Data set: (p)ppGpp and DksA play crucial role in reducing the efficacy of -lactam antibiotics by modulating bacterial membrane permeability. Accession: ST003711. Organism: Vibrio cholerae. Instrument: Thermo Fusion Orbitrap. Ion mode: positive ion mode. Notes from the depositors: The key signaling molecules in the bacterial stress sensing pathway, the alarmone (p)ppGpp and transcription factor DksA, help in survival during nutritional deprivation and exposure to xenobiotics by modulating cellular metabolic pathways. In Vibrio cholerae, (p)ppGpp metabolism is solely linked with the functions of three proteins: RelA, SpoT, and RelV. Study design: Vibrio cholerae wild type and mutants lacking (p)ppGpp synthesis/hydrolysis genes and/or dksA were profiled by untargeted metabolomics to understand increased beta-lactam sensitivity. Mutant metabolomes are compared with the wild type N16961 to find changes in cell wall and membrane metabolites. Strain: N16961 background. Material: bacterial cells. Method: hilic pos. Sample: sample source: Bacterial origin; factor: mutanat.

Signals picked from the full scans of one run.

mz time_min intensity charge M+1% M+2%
446.2386 3.87 1.7e4 - - -
191.0096 3.87 1.6e4 - - -
415.8050 3.87 1.3e4 - - -
561.6729 3.87 1.2e4 - - -
167.0676 3.87 9.2e3 - - -
334.1121 3.87 8.7e3 - - -
339.8752 3.87 8.5e3 - - -
489.7377 3.87 6.5e3 - - -
565.6675 3.87 6.2e3 - - -
75.0999 3.87 5.2e3 - - -
469.7692 3.87 4.5e3 - - -
155.0676 3.90 2.4e4 - - -
397.8337 3.90 1.7e4 - - -
398.1434 3.90 1.2e4 - - -
154.0836 3.90 1.2e4 - - -
610.1844 3.90 1.2e4 - - -
287.1113 3.90 9.9e3 - - -
219.0028 3.90 8.9e3 - - -
269.0995 3.90 8.5e3 - - -
448.2543 3.90 7.8e3 - - -
181.0468 3.90 7.5e3 - - -
637.6031 3.90 6.4e3 - - -
198.0622 3.90 6.1e3 - - -
197.1146 3.90 5.7e3 - - -
438.8296 3.90 5.4e3 - - -
306.2721 3.90 5.3e3 - - -
482.4052 3.90 5.1e3 - - -
559.6755 3.90 4.8e3 - - -
911.3427 3.90 4.7e3 - - -
578.3175 3.90 4.7e3 - - -
663.4537 3.93 1.6e4 - - -
248.0181 3.93 1.6e4 - - -
395.8365 3.93 1.4e4 - - -
485.2577 3.93 1.2e4 - - -
156.0516 3.93 9.9e3 - - -
563.6702 3.93 9.9e3 - - -
337.8778 3.93 8.5e3 - - -
488.9274 3.93 7.4e3 - - -
257.9427 3.93 6.7e3 - - -
543.7018 3.93 6.3e3 - - -
657.3932 3.93 5.4e3 - - -
273.1308 3.93 5.1e3 - - -
247.2170 3.93 4.9e3 - - -
852.5488 3.93 4.9e3 - - -
359.2065 3.93 4.7e3 - - -
306.0600 3.96 6.8e3 - - -
429.2710 3.96 6.0e3 - - -
218.1540 3.96 4.9e3 - - -
353.2224 3.98 2.8e4 - - -
83.0605 3.98 1.5e4 - - -
414.2153 3.98 9.9e3 - - -
124.0870 3.98 7.6e3 - - -
345.2134 3.98 5.9e3 - - -
159.1128 3.98 5.3e3 - - -
764.3490 3.98 4.6e3 - - -
170.0965 4.01 7.0e3 - - -
423.6657 4.01 6.4e3 - - -
200.0231 4.01 5.0e3 - - -
897.4379 4.01 4.7e3 - - -
139.0754 4.01 4.3e3 - - -
157.1223 4.04 1.8e4 - - -
882.4994 4.04 1.3e4 - - -
884.4965 4.04 9.7e3 - - -
221.1384 4.04 6.6e3 - - -
990.1046 4.04 5.8e3 - - -
819.3629 4.04 5.5e3 - - -
950.2432 4.04 5.5e3 - - -
522.5974 4.04 5.5e3 - - -
262.1802 4.04 5.0e3 - - -
681.4837 4.07 1.5e4 - - -
924.3580 4.07 7.3e3 - - -
807.7316 4.07 6.1e3 - - -
97.0398 4.07 6.0e3 - - -
95.0605 4.07 6.0e3 - - -
236.9154 4.07 5.0e3 - - -
262.7580 4.10 4.8e4 - - -
136.1122 4.10 2.9e4 - - -
188.8252 4.10 1.6e4 - - -
116.8910 4.10 1.6e4 - - -
863.5670 4.10 1.3e4 - - -
885.4575 4.10 1.2e4 - - -
437.6424 4.10 1.2e4 - - -
421.6684 4.10 1.0e4 - - -
225.1962 4.10 9.1e3 - - -
288.9277 4.10 7.9e3 - - -
511.5750 4.10 7.2e3 - - -
116.0165 4.10 6.6e3 - - -
123.0918 4.10 5.1e3 - - -
207.1591 4.10 4.4e3 - - -
843.5986 4.13 1.5e4 - - -
908.3841 4.13 1.0e4 - - -
271.8059 4.13 9.4e3 - - -
436.2543 4.13 7.8e3 - - -
848.5541 4.13 7.6e3 - - -
571.5308 4.13 7.3e3 - - -
587.5048 4.13 5.5e3 - - -
291.7747 4.13 5.4e3 - - -
189.8900 4.13 5.3e3 - - -
125.1074 4.13 4.6e3 - - -
943.2898 4.13 4.5e3 - - -
329.1726 4.13 4.3e3 - - -
536.1655 4.16 1.9e4 - - -
906.3871 4.16 1.1e4 - - -
901.4316 4.16 9.2e3 - - -
368.2415 4.16 8.1e3 - - -
904.3895 4.16 7.8e3 - - -
827.6247 4.16 7.0e3 - - -
873.4777 4.16 7.0e3 - - -
871.4808 4.16 6.7e3 - - -
298.7258 4.16 6.2e3 - - -
513.5724 4.16 5.6e3 - - -
362.9740 4.16 5.4e3 - - -
538.1626 4.16 5.4e3 - - -
945.2870 4.16 5.0e3 - - -
828.6609 4.16 5.0e3 - - -
364.3422 4.16 4.7e3 - - -
931.3106 4.16 4.5e3 - - -
804.6982 4.16 4.4e3 - - -
484.2542 4.19 4.5e4 - - -
121.0397 4.19 4.1e4 - - -
140.0473 4.19 1.6e4 - - -
864.5281 4.19 1.5e4 - - -
866.5253 4.19 1.4e4 - - -
868.5226 4.19 1.1e4 - - -
887.4547 4.19 1.1e4 - - -
316.1756 4.19 8.1e3 - - -
328.8995 4.19 7.2e3 - - -
927.3163 4.19 6.9e3 - - -
920.3637 4.19 5.9e3 - - -
860.5338 4.19 5.8e3 - - -
511.1943 4.19 5.7e3 - - -
881.4633 4.19 5.6e3 - - -
955.1979 4.19 5.0e3 - - -
388.3423 4.19 4.6e3 - - -
915.3364 4.19 4.5e3 - - -
244.7869 4.22 2.3e4 - - -
101.0598 4.22 1.0e4 - - -
556.2753 4.22 7.3e3 - - -
929.3132 4.22 7.2e3 - - -
922.3608 4.22 6.6e3 - - -
869.4835 4.22 6.4e3 - - -
867.4859 4.22 6.2e3 - - -
238.9928 4.22 6.1e3 - - -
776.8165 4.22 5.4e3 - - -
394.3469 4.22 5.3e3 - - -
912.3785 4.22 5.0e3 - - -
123.0792 4.25 3.2e4 - - -
246.7840 4.25 2.6e4 - - -
845.5960 4.25 1.5e4 - - -
880.5022 4.25 1.3e4 - - -
847.5932 4.25 1.2e4 - - -
244.0928 4.25 8.6e3 - - -
354.2258 4.25 8.4e3 - - -
883.4602 4.25 8.0e3 - - -
890.4130 4.25 7.0e3 - - -
190.8231 4.25 5.9e3 - - -
359.1562 4.25 5.4e3 - - -
481.6244 4.25 4.7e3 - - -
108.0557 4.25 4.6e3 - - -
81.0449 4.25 4.5e3 - - -
139.9147 4.28 2.3e4 - - -
172.8514 4.28 7.0e3 - - -
899.4342 4.28 6.9e3 - - -
892.4102 4.28 6.1e3 - - -
578.3172 4.28 5.9e3 - - -
913.3393 4.28 5.9e3 - - -
419.6712 4.28 5.7e3 - - -
532.4396 4.28 5.6e3 - - -
888.4158 4.28 4.9e3 - - -
894.4071 4.28 4.5e3 - - -
934.2689 4.28 4.4e3 - - -
260.7609 4.31 4.4e4 - - -
320.7167 4.31 3.2e4 - - -
680.4802 4.31 3.2e4 - - -
186.8283 4.31 2.5e4 - - -
298.0969 4.31 2.1e4 - - -
322.7140 4.31 2.0e4 - - -
289.7772 4.31 1.6e4 - - -
857.5756 4.31 1.4e4 - - -
361.7124 4.31 1.2e4 - - -
309.2273 4.31 1.1e4 - - -
347.7358 4.31 1.1e4 - - -
174.1278 4.31 1.0e4 - - -
292.2201 4.31 7.8e3 - - -
136.1050 4.31 6.9e3 - - -
844.7327 4.31 5.4e3 - - -
363.7097 4.34 1.4e4 - - -
263.1390 4.34 1.3e4 - - -
254.9668 4.34 1.3e4 - - -
223.9722 4.34 9.3e3 - - -
664.4574 4.34 8.9e3 - - -
502.2437 4.34 8.7e3 - - -
910.3813 4.34 7.6e3 - - -
571.5308 4.34 6.3e3 - - -
187.1264 4.34 6.1e3 - - -
289.2375 4.34 5.7e3 - - -
891.4491 4.34 5.6e3 - - -
262.1803 4.34 5.1e3 - - -
224.7931 4.34 5.0e3 - - -
146.0812 4.34 4.7e3 - - -
